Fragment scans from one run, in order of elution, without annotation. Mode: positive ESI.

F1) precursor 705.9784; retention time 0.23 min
mz	rel_int
84.914	0.02
89.073	0.02
292.951	0.03
355.879	0.02
396.907	0.02
582.012	0.03
602.030	0.06
642.992	0.03
644.013	1.00
645.014	0.15
648.122	0.02
685.978	0.02
705.985	0.16

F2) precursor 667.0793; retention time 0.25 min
mz	rel_int
103.036	0.13
171.949	0.10
229.124	0.12
308.846	0.10
416.956	0.08
486.738	0.11
494.692	0.09
499.959	0.09
506.770	0.10
521.869	0.08
538.831	0.10
540.016	0.08
552.780	0.09
558.023	0.08
622.033	1.00
623.037	0.25
624.030	0.11
641.874	0.10

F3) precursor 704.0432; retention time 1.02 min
mz	rel_int
366.934	0.03
371.959	0.03
382.930	0.02
388.862	0.03
416.925	0.03
502.852	0.02
524.740	0.03
641.789	0.02
643.931	0.02
644.012	1.00
645.018	0.17
646.026	0.03
649.088	0.02

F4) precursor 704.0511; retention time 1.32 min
mz	rel_int
80.945	0.02
83.018	0.03
84.082	0.03
554.719	0.02
564.994	0.03
574.872	0.02
600.390	0.03
602.945	0.02
643.832	0.05
643.921	0.04
644.011	1.00
644.907	0.02
645.020	0.14
646.047	0.02
648.021	0.02
648.786	0.02
663.091	0.03

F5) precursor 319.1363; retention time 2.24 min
mz	rel_int
202.044	0.18
214.928	0.08
250.081	0.10
261.129	0.13
319.133	1.00

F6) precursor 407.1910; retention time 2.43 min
mz	rel_int
298.967	0.10
341.231	0.08
349.180	0.12
364.290	0.09
384.889	0.09
402.875	0.06
405.255	0.05
407.189	1.00

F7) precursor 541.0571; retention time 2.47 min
mz	rel_int
108.041	0.02
121.108	0.02
156.011	0.42
184.985	0.02
263.147	0.02
271.032	1.00
272.031	0.20
272.971	0.02
273.022	0.04
273.058	0.04
372.980	0.03
424.899	0.02
450.811	0.02
474.530	0.03
480.950	0.03
496.053	0.03
498.496	0.03

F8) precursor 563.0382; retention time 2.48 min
mz	rel_int
80.945	0.05
82.936	0.03
213.987	0.02
271.028	0.07
293.011	1.00
293.065	0.04
294.016	0.19
295.012	0.14
311.019	0.09
311.970	0.03
334.036	0.04
390.884	0.03
434.958	0.04
441.951	0.04
506.924	0.07
509.959	0.05
520.933	0.04
540.062	0.03

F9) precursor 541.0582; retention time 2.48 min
mz	rel_int
156.010	0.32
157.018	0.05
235.986	0.04
271.032	1.00
272.032	0.17
273.031	0.04
288.931	0.04
308.976	0.05
314.991	0.03
345.000	0.03
363.011	0.06
364.836	0.03
432.953	0.05
486.962	0.04
492.911	0.04
500.076	0.05
517.231	0.03
538.243	0.04

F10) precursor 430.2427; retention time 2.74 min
mz	rel_int
96.042	0.11
133.039	0.05
157.905	0.10
206.027	0.08
216.122	1.00
217.129	0.14
300.861	0.08
316.976	0.09
348.366	0.05
348.424	0.11
395.054	0.10
422.996	0.06

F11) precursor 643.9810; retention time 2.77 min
mz	rel_int
226.955	0.61
388.131	0.95
412.834	0.95
426.969	1.00
429.920	0.68
469.057	0.50
474.029	0.66
477.864	0.45
523.955	0.66
561.973	0.64
583.809	0.50
602.015	0.95
604.839	1.00
622.037	0.43

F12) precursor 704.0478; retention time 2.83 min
mz	rel_int
82.944	0.07
349.006	0.07
357.955	0.10
394.863	0.07
482.198	0.07
505.761	0.07
505.830	0.06
510.827	0.08
512.834	0.11
518.752	0.08
520.767	0.07
528.858	0.08
596.918	0.09
615.862	0.06
644.019	1.00
644.928	0.06
645.023	0.43
650.427	0.09

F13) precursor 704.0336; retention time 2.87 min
mz	rel_int
314.945	0.07
352.972	0.07
368.061	0.07
452.847	0.07
518.719	0.05
554.833	0.05
560.725	0.04
572.910	0.05
582.034	0.08
588.712	0.05
614.718	0.07
620.774	0.06
644.017	1.00
644.935	0.05
645.000	0.14
646.001	0.09
701.491	0.12
702.491	0.10

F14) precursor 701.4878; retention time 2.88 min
mz	rel_int
84.080	0.03
226.950	0.04
344.884	0.03
352.829	0.04
358.027	0.05
470.861	0.04
513.525	0.03
534.748	0.04
536.857	0.04
554.426	0.04
578.858	0.04
615.833	0.05
634.770	0.03
641.263	0.04
644.013	1.00
644.979	0.05
645.014	0.05
701.488	0.53

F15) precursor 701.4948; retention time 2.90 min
mz	rel_int
177.107	0.03
468.864	0.03
496.871	0.04
497.266	0.04
498.820	0.03
504.656	0.03
509.968	0.04
526.872	0.03
540.854	0.03
613.107	0.04
643.880	0.05
644.020	1.00
645.013	0.14
653.624	0.03
662.930	0.03
683.475	0.03
699.361	0.04
701.501	0.65

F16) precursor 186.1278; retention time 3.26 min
mz	rel_int
75.027	0.11
77.000	0.09
99.063	0.25
107.052	0.08
127.092	0.40
129.088	0.05
144.998	0.18
145.103	0.06
163.114	1.00
181.122	0.09
182.136	0.12
186.127	0.18

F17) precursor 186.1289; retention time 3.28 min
mz	rel_int
75.031	0.12
89.040	0.08
107.050	0.18
115.051	0.11
121.064	0.15
127.095	0.43
128.070	0.13
135.949	0.11
144.064	0.09
145.107	0.10
161.098	0.08
163.114	1.00
163.942	0.10
164.112	0.10
181.122	0.32
181.952	0.10
182.125	0.08
186.130	0.42

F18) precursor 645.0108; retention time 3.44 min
mz	rel_int
308.076	0.31
324.821	0.39
342.756	0.39
444.852	0.86
448.790	0.57
509.929	0.55
524.858	0.45
524.909	0.51
537.533	0.53
540.849	0.63
572.778	0.37
574.781	0.53
600.895	0.53
600.936	0.43
601.711	0.53
607.004	0.65
632.577	0.80
645.004	1.00

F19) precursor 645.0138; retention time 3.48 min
mz	rel_int
259.973	0.70
288.894	0.47
356.909	0.77
357.061	0.68
378.148	0.79
383.021	0.47
408.854	0.47
497.685	0.79
525.936	0.49
530.919	0.64
536.913	0.68
546.947	0.47
578.837	0.53
582.984	1.00
599.099	0.60
611.489	0.70
624.325	0.53
641.009	0.60

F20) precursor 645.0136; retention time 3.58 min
mz	rel_int
99.986	0.43
120.912	0.30
197.081	0.28
280.991	0.44
387.162	0.23
432.933	0.25
449.191	0.30
454.860	0.27
469.031	0.44
494.972	0.24
521.930	0.33
562.028	0.31
564.939	0.24
580.249	0.23
583.014	0.25
587.761	0.26
643.054	0.31
645.019	1.00

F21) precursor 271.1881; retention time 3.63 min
mz	rel_int
108.053	0.11
113.060	0.08
124.116	0.13
194.075	0.11
206.917	0.11
210.887	0.21
215.002	0.11
247.089	0.14
271.186	1.00

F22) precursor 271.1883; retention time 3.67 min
mz	rel_int
149.095	0.07
206.876	0.05
212.230	0.06
240.221	0.08
256.168	0.04
256.267	0.06
271.187	1.00

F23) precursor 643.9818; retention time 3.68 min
mz	rel_int
134.999	0.76
136.969	0.76
362.770	0.69
365.934	1.00
383.027	0.67
402.793	0.71
415.967	0.71
444.989	0.67
488.825	0.95
496.911	0.81
510.892	0.81
518.015	0.76
528.837	0.67
534.003	0.71
565.102	0.93
570.442	0.71
606.742	0.76
607.331	0.90

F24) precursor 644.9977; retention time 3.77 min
mz	rel_int
133.967	0.72
139.058	0.57
232.834	0.55
288.979	0.60
296.260	0.70
299.112	0.62
374.748	0.49
435.115	0.64
449.804	0.43
456.186	0.47
471.213	0.38
492.987	0.57
510.801	0.74
546.799	0.91
569.013	0.40
587.495	1.00
601.199	0.43
633.707	0.36

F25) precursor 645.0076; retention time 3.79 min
mz	rel_int
126.054	0.28
334.799	0.22
366.055	0.21
388.842	0.30
397.764	0.27
414.104	0.28
417.041	0.41
436.980	0.22
438.834	0.23
505.039	0.23
515.416	0.26
541.095	0.25
573.487	0.33
577.063	0.29
578.974	0.25
587.013	0.29
602.858	0.32
645.003	1.00

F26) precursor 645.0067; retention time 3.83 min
mz	rel_int
80.947	0.78
116.001	0.44
355.914	0.46
380.903	0.27
397.113	0.36
402.814	0.59
416.969	0.65
437.890	0.84
463.121	0.29
526.944	0.32
528.800	0.43
544.931	0.49
560.912	0.38
576.781	0.33
577.967	0.43
580.982	0.40
627.751	0.56
645.007	1.00

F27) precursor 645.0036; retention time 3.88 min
mz	rel_int
260.956	0.55
309.157	0.84
364.017	0.66
381.918	0.86
400.111	1.00
467.031	0.59
493.822	0.48
506.843	0.61
516.826	0.39
519.022	0.41
531.987	0.61
547.178	0.50
559.086	0.73
595.856	0.45
595.890	0.45
600.968	1.00
629.766	0.64
640.651	0.36

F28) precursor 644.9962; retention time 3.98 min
mz	rel_int
128.949	0.47
234.929	0.45
337.231	0.66
371.029	0.60
410.940	0.57
414.897	0.45
430.741	0.55
446.755	0.55
504.797	0.49
516.789	0.49
521.029	0.49
523.055	0.74
552.963	0.96
562.872	0.57
563.915	0.70
584.216	0.45
605.341	0.64
643.174	1.00

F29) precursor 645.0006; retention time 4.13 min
mz	rel_int
83.022	0.48
224.906	0.41
236.937	0.59
292.084	0.57
361.242	0.43
368.361	0.56
397.072	0.41
402.064	0.35
416.834	0.65
444.708	0.57
484.769	0.59
506.923	0.30
521.108	0.46
528.859	0.68
599.850	0.30
602.977	0.48
645.006	1.00

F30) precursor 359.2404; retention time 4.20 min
mz	rel_int
176.872	0.05
198.044	0.08
298.872	0.07
300.803	0.08
300.902	0.09
303.218	0.08
313.162	0.07
322.809	0.08
333.173	0.07
341.246	0.07
344.962	0.10
357.125	0.07
357.180	0.07
357.667	0.11
359.237	1.00

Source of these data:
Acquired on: maXis
Run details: run type: blank
Title: DrugMetabolism
Accession: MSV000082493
